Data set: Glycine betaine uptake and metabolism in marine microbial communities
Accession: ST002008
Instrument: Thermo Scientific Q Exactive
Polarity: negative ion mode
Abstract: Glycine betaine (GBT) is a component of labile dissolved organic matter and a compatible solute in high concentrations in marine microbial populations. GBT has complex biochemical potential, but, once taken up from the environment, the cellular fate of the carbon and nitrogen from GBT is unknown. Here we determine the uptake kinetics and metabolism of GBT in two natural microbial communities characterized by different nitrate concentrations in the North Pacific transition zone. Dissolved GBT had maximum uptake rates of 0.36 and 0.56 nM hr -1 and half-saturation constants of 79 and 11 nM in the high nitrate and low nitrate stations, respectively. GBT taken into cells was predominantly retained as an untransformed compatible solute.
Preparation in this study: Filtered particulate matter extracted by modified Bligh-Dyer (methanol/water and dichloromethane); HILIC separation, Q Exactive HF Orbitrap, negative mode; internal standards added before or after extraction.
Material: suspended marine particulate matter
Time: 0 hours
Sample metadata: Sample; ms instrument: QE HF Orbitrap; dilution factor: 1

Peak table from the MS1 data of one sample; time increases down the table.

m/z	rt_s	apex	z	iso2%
117.9276	641	1.2e5	-	-
210.0591	643	2.2e5	-	-
80.9156	643	2.1e5	-	-
348.8697	643	1.6e5	-	-
77.9684	643	1.4e5	-	-
210.9313	644	2.9e5	-	-
150.9372	644	1.8e5	-	-
262.9075	644	1.3e5	-	-
96.0079	644	1.0e5	-	-
208.9342	645	6.2e5	-	-
61.0271	645	3.6e5	-	-
61.0052	645	2.4e5	-	-
194.9394	645	2.2e5	-	-
233.9241	645	1.8e5	-	-
212.9377	645	1.6e5	-	-
134.9721	645	1.4e5	-	-
173.9568	646	6.6e5	-	-
134.9596	646	3.6e5	-	-
155.9460	646	3.1e5	-	-
310.9023	646	2.1e5	-	-
286.9123	646	1.9e5	-	-
96.9837	646	1.7e5	-	-
164.0345	646	1.3e5	-	-
194.9053	647	5.6e5	-	-
174.9540	647	4.2e5	-	-
120.0556	647	3.5e5	-	-
292.8916	647	1.9e5	-	-
124.0506	647	1.5e5	-	-
235.9536	647	1.5e5	-	-
89.0231	647	1.3e5	-	-
252.9305	647	1.3e5	-	-
96.9763	648	5.6e5	-	-
195.9052	648	1.6e5	-	-
146.0238	648	1.2e5	-	-
78.9176	649	1.9e5	-	-
346.8722	650	1.1e5	-	-
249.9703	651	1.6e5	-	-
122.9664	652	1.1e5	-	-
116.9334	653	1.0e5	-	-
134.9810	654	1.4e5	-	-
114.9351	655	2.2e5	-	-
80.0105	655	1.4e5	-	-
256.2364	655	1.3e5	-	-
60.9735	655	1.3e5	-	-
101.0233	656	1.3e5	-	-
201.0771	657	1.4e5	-	-
88.0028	657	1.2e5	-	-
60.9782	658	2.0e5	-	-
79.9561	659	1.7e5	-	-
129.0546	659	1.0e5	-	-
68.0130	660	5.3e5	-	-
163.0618	660	5.0e5	-	-
131.0353	660	4.5e5	-	-
136.0507	660	4.1e5	-	-
92.0242	660	3.9e5	-	-
122.0349	660	3.0e5	-	-
138.0663	660	2.2e5	-	-
108.0192	660	2.0e5	-	-
174.0768	660	1.9e5	-	-
111.0553	660	1.8e5	-	-
110.0348	660	1.8e5	-	-
107.0240	660	1.8e5	-	-
198.0780	660	1.4e5	-	-
114.0185	660	1.3e5	-	-
134.0714	660	1.1e5	-	-
99.0188	660	9.8e4	-	-
117.0183	661	1.2e5	-	-
116.9334	662	1.0e5	-	-
162.9594	663	1.4e5	-	-
72.0079	663	1.2e5	-	-
404.5593	664	1.5e5	-	-
60.9673	664	1.5e5	-	-
60.8696	665	6.7e5	-	-
60.9572	666	2.7e5	-	-
117.9276	666	1.3e5	-	-
222.9297	668	1.2e5	-	-
254.6980	670	1.6e5	-	-
189.0768	671	2.4e5	-	-
147.0668	671	2.4e5	-	-
124.0506	671	2.1e5	-	-
108.0192	671	1.4e5	-	-
190.9744	671	1.2e5	-	-
173.0824	671	1.1e5	-	-
114.0186	671	9.6e4	-	-
198.0780	672	1.6e5	-	-
198.9556	672	1.4e5	-	-
105.9348	672	1.1e5	-	-
61.0056	673	2.2e5	-	-
85.0284	673	1.3e5	-	-
180.9574	674	3.9e5	-	-
88.0392	674	1.7e5	-	-
80.0105	674	1.4e5	-	-
203.9286	674	1.3e5	-	-
286.8891	674	1.2e5	-	-
163.0617	675	3.6e5	-	-
95.0240	675	2.4e5	-	-
162.0665	675	1.7e5	-	-
137.9396	676	9.3e4	-	-
114.9352	677	2.5e5	-	-
111.0189	677	1.0e5	-	-
